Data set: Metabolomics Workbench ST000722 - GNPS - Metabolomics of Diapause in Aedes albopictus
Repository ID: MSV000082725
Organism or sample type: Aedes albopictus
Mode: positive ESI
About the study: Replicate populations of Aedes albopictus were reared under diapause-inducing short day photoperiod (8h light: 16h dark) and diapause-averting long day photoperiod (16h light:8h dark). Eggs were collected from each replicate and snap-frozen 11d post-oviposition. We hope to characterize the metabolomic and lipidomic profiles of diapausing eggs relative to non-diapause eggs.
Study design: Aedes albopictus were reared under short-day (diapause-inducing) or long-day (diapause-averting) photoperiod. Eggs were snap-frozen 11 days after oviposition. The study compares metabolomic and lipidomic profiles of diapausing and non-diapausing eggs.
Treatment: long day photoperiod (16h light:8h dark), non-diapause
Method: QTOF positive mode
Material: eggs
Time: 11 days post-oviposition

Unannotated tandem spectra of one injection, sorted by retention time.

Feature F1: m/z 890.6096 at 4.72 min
intense: 890.6101 544.3728 371.2475
faint: 717.4886 387.2786 560.4129 214.1593 717.5220 875.5835

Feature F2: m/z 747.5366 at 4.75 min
intense: 747.5317 574.4146 560.3971 387.2780 401.2940
moderate: 547.4692 730.5019
faint: 732.5012

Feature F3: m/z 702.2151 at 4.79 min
intense: 702.2117 355.0688 371.1008 445.1195 429.0878 341.0180
moderate: 281.0505 223.0630 297.0807 266.9981 667.1743
faint: 184.0745 207.0293 685.1727

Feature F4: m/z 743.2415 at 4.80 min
intense: 743.2383
moderate: 59.0628 602.5095 465.4246 413.2630
faint: 602.5387 465.3126 708.5333 601.5397 301.1450 184.0796 353.2711 431.1640 465.4117

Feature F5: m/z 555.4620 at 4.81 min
intense: 555.4621 459.4159 537.4632
moderate: 175.0586 477.4314 477.4587 538.4459 115.0353 495.4486 163.1482 441.4194 423.4056
faint: 477.4109 59.0655

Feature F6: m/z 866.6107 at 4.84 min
intense: 866.6122 347.2482 174.1269
moderate: 693.4906 520.3708 387.2786
faint: 560.3994 307.2165 480.3359

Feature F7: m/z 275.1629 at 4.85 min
intense: 258.1337 79.0580 198.1497 154.9795

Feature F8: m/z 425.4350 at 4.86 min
intense: 425.4400 407.4247 389.4126
moderate: 95.0859 109.1014 97.1018 81.0707 67.0551 137.1300
faint: 123.1209 83.0859 293.3195 139.1453 85.1005

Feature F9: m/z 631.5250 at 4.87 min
intense: 631.5203
moderate: 613.5753 59.0624 465.4285 490.4588
faint: 613.4907 490.4823 472.4621 468.4010 472.4403 349.3195 324.3083 305.2910 300.2565

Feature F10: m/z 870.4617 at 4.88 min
intense: 870.4621 479.1855 783.4254
faint: 462.4273 480.4440 223.9707 343.1970 348.2462 349.2492

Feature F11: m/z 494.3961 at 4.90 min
intense: 494.3989 476.2303 476.3937
moderate: 476.3763
faint: 293.1871 451.3566 62.0637 184.0720 103.1306 459.3392 325.2127 384.3116 295.2244 459.2831

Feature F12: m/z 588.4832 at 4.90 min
intense: 588.4769 397.4000 175.0587 571.4617
moderate: 379.3929 115.0388 157.0491
faint: 553.4531 415.3063 361.3754 571.4224 493.4241 553.4725 571.3555

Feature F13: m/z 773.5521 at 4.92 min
intense: 773.5470 387.2781 560.4005
moderate: 600.4286 573.4915 214.1575 756.5256 427.3100
faint: 184.0732 174.1268 347.2429 680.5026 495.2700 492.3606

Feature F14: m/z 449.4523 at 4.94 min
intense: 449.4523 59.0624
moderate: 431.4443
faint: 447.9151

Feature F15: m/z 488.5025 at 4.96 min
intense: 327.2551 453.4286 471.4416 488.4997 393.3732
moderate: 435.4290 81.0710 453.3677 453.4023 111.1191 443.4467 421.3458 435.4089 361.3741

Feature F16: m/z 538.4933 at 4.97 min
intense: 538.4927
moderate: 59.0615 462.4426 223.0665
faint: 480.2516 208.2092 521.3918 480.2677 88.1166 167.9895 521.4547 520.3079

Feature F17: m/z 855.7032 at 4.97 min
intense: 439.3752
moderate: 465.4268
faint: 670.4859 464.4166

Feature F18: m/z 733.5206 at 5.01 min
intense: 733.5253 347.2487
moderate: 560.3954 174.1264 387.2793 548.4753 592.5065
faint: 574.4938 184.0723 214.1584 716.4922 520.3680 547.4737 573.4899

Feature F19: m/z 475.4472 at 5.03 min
intense: 475.4429 59.0630 355.1436
moderate: 440.4141
faint: 153.0220 415.2735

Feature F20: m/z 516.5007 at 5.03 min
intense: 516.4965 100.1125 456.3473
moderate: 499.4606 445.4251 456.3640 481.3988 299.2460 403.3919
faint: 499.4783 364.2935 481.4385 443.2741 439.3662

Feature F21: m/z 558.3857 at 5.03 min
intense: 558.3846 214.1582
moderate: 385.2631
faint: 543.3611 371.2537 556.5970 502.3210 528.3367 174.1268 199.1358 387.2770

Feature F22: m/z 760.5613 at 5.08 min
intense: 702.5078 760.5693
moderate: 184.0721 575.4984 601.5227
faint: 742.5417

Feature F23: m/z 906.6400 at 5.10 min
intense: 560.4006 906.6427 387.2799
moderate: 733.5201
faint: 347.2491 174.1263

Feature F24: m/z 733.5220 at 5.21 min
intense: 733.5298 387.2793 560.4000
moderate: 174.1277 214.1587 184.0734
faint: 718.5009 347.2484 548.4762 675.5427 592.5058 427.3162 185.0769

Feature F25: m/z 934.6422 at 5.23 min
intense: 934.6446 749.4304
moderate: 693.3667 527.3007 731.4188 637.3038 805.4885 581.2390 675.3489 471.2390
faint: 415.1772 619.2858 861.5561 583.3647

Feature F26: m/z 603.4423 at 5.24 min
intense: 586.4136 603.4479
moderate: 121.0638 201.0214
faint: 569.3856

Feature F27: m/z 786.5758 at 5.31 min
intense: 728.5249 786.5839 601.5189
moderate: 184.0735 508.4432 575.5020 313.2724 337.2750
faint: 507.4378 414.2692 413.2630

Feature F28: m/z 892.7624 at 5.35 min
intense: 467.4446 485.4566 449.4359 391.2860
moderate: 601.5146 719.4925 502.4706
faint: 545.3821 149.0231 389.4172 857.6437 832.4932 167.0411 614.5275

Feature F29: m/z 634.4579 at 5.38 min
intense: 493.4830 475.4726
moderate: 616.4913 492.4795 208.2057
faint: 573.4487 209.2098 474.4693 309.2981 308.2954

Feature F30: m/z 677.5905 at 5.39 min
intense: 184.0736 185.0763
moderate: 186.0772
faint: 659.5295 518.4921 125.0002
